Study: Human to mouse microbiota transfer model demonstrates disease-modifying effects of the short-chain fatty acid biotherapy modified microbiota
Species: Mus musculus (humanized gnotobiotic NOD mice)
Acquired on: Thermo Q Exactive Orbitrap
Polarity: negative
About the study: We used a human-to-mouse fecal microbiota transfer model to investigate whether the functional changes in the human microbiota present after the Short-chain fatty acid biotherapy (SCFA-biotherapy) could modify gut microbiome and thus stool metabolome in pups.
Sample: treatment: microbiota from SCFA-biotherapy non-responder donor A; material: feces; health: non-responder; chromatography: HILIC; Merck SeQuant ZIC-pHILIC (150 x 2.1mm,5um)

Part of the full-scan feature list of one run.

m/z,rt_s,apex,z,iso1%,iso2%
301.1652,298,1.7e6,-,-,-
213.1131,298,1.6e6,-,-,-
356.1817,298,1.6e6,-,-,-
263.1403,298,1.6e6,-,-,-
162.0229,298,1.5e6,-,-,-
247.5983,298,1.5e6,-,-,-
533.2615,298,1.5e6,-,-,-
540.2554,298,1.5e6,-,-,-
379.1024,298,1.5e6,-,-,-
275.1865,298,1.5e6,-,-,-
186.0895,298,1.4e6,-,-,-
319.2126,298,1.4e6,-,-,-
319.0743,298,1.4e6,-,-,-
448.2369,298,1.4e6,-,-,-
425.1882,298,1.4e6,-,-,-
370.1968,298,1.4e6,-,-,-
264.6230,298,1.4e6,-,-,-
239.0925,298,1.3e6,-,-,-
179.0999,298,1.3e6,-,-,-
422.1918,298,1.3e6,-,-,-
304.1195,298,1.3e6,-,-,-
410.2617,298,1.3e6,-,-,-
285.1342,298,1.2e6,-,-,-
261.1706,298,1.2e6,-,-,-
268.0822,298,1.2e6,-,-,-
335.1618,298,1.2e6,-,-,-
214.0749,298,1.2e6,-,-,-
175.0973,298,1.2e6,-,-,-
386.2259,298,1.2e6,-,-,-
208.5911,298,1.1e6,-,-,-
281.1148,298,1.1e6,-,-,-
227.0923,298,1.1e6,-,-,-
336.1078,298,1.0e6,-,-,-
815.3921,298,1.0e6,-,-,-
337.1642,298,1.0e6,-,-,-
271.6260,298,9.8e5,-,-,-
277.1205,298,9.4e5,-,-,-
311.1485,298,8.8e5,-,-,-
417.2130,298,8.6e5,-,-,-
408.1773,298,8.3e5,-,-,-
351.1565,298,8.2e5,-,-,-
299.1126,298,8.1e5,-,-,-
276.6379,299,2.6e6,-,-,-
236.0890,299,2.5e6,-,-,-
443.2273,299,2.3e6,-,-,-
115.0762,299,2.2e6,-,-,-
202.0755,299,2.2e6,-,-,-
287.1494,299,2.0e6,-,-,-
284.1127,299,1.9e6,-,-,-
269.1392,299,1.8e6,-,-,-
421.1588,299,1.8e6,-,-,-
205.6007,299,1.7e6,-,-,-
211.0809,299,1.6e6,-,-,-
358.1420,299,1.5e6,-,-,-
477.1951,299,1.4e6,-,-,-
235.0810,299,1.4e6,-,-,-
308.1130,299,1.3e6,-,-,-
455.1731,299,1.3e6,-,-,-
375.2019,299,1.3e6,-,-,-
246.1115,299,1.3e6,-,-,-
241.1443,299,1.2e6,-,-,-
235.0988,299,1.2e6,-,-,-
187.0974,299,1.2e6,-,-,-
173.1183,299,1.1e6,-,-,-
294.1463,299,1.1e6,-,-,-
351.1812,299,1.1e6,-,-,-
317.1606,299,1.0e6,-,-,-
306.0978,299,9.8e5,-,-,-
362.1240,299,9.6e5,-,-,-
385.1854,299,9.1e5,-,-,-
290.1029,299,9.0e5,-,-,-
234.0763,299,8.8e5,-,-,-
440.1796,299,8.3e5,-,-,-
371.2198,300,2.5e6,-,-,-
224.0925,300,2.1e6,-,-,-
279.0865,300,1.7e6,-,-,-
373.1865,300,1.5e6,-,-,-
387.1530,300,1.3e6,-,-,-
316.1868,300,1.3e6,-,-,-
310.1416,300,7.9e5,-,-,-
331.1751,300,6.6e5,-,-,-
254.1029,301,2.6e6,-,-,-
393.1663,301,2.1e6,-,-,-
266.1032,301,6.3e5,-,-,-
268.1183,301,5.8e5,-,-,-
297.1468,302,1.6e6,-,-,-
392.1354,302,8.0e5,-,-,-
440.1499,302,6.7e5,-,-,-
256.0647,303,2.5e6,-,-,-
293.0665,303,1.9e6,-,-,-
283.1179,303,7.6e5,-,-,-
321.1458,303,5.9e5,-,-,-
325.0926,304,1.8e6,-,-,-
304.1338,304,1.5e6,-,-,-
314.1236,304,8.7e5,-,-,-
263.0574,304,6.2e5,-,-,-
267.2327,304,4.6e5,-,-,-
235.1084,304,4.4e5,-,-,-
263.0920,304,4.3e5,-,-,-
301.0571,304,4.0e5,-,-,-
